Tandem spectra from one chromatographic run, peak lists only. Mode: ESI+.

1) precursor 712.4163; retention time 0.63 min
m/z,rel_int
164.0861,7
183.0430,11
186.0698,5
248.1471,4
312.1469,14
356.1381,17
374.1506,35
375.1531,8
487.2368,6
712.4163,100

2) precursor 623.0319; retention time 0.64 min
m/z,rel_int
331.9445,12
393.9643,22
413.9712,14
415.9663,13
455.9832,19
475.9900,21
477.9850,35
540.0043,91
558.0148,30
623.0317,100

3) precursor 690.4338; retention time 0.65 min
m/z,rel_int
121.0749,13
164.0854,100
165.0891,12
194.1352,7
248.1138,8
276.1100,9
306.1587,17
334.1555,62
335.1586,13
389.1992,7

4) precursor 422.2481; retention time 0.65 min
m/z,rel_int
85.0574,5
86.0650,62
87.0680,6
100.0830,69
101.0858,4
114.1005,100
115.1034,10
132.0760,8
160.1111,7
422.2470,32

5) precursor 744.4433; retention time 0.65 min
m/z,rel_int
164.0852,9
215.0727,8
312.1465,9
356.1375,13
374.1508,18
388.1669,20
406.1758,17
487.2351,6
712.4161,10
744.4438,100

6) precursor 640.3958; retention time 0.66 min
m/z,rel_int
164.0858,14
189.9975,24
196.0242,20
210.0409,52
214.0364,35
228.0532,25
288.1486,19
447.2443,58
448.2479,15
640.3953,100

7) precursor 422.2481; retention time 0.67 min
m/z,rel_int
86.0654,100
100.0829,72
101.0863,8
107.0215,4
114.1005,35
121.0371,5
132.0764,9
135.0563,5
146.0905,5
422.2477,28

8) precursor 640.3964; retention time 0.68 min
m/z,rel_int
130.0605,15
189.9982,26
196.0244,17
210.0412,51
214.0362,33
228.0525,27
288.1475,25
447.2448,59
448.2463,15
640.3964,100

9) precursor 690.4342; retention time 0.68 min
m/z,rel_int
121.0746,13
164.0854,100
165.0892,8
194.1353,8
248.1137,34
276.1113,32
306.1584,16
334.1552,57
335.1584,11
389.2010,24

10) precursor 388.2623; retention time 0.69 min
m/z,rel_int
100.0832,86
101.0886,5
114.1005,100
146.0932,5
160.1109,5
164.0853,11
388.2622,15

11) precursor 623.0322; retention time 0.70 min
m/z,rel_int
331.9441,9
393.9642,18
413.9714,13
415.9666,11
455.9827,16
475.9900,19
477.9863,32
540.0041,89
558.0160,26
623.0321,100

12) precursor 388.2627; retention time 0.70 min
m/z,rel_int
100.0830,100
101.0871,5
114.1009,42
115.1044,4
146.0933,5
164.0872,6
388.2608,12

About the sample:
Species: Moorena bouillonii
Acquired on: impact HD
Setting: Lakshadweep Islands
Latitude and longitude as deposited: 10.55 N, 72.62 E
Extract: dichloromethane-methanol (2:1)
Shrimp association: shrimp
Material: cyanobacterial biomass
Title: Moorena bouillonii extracts
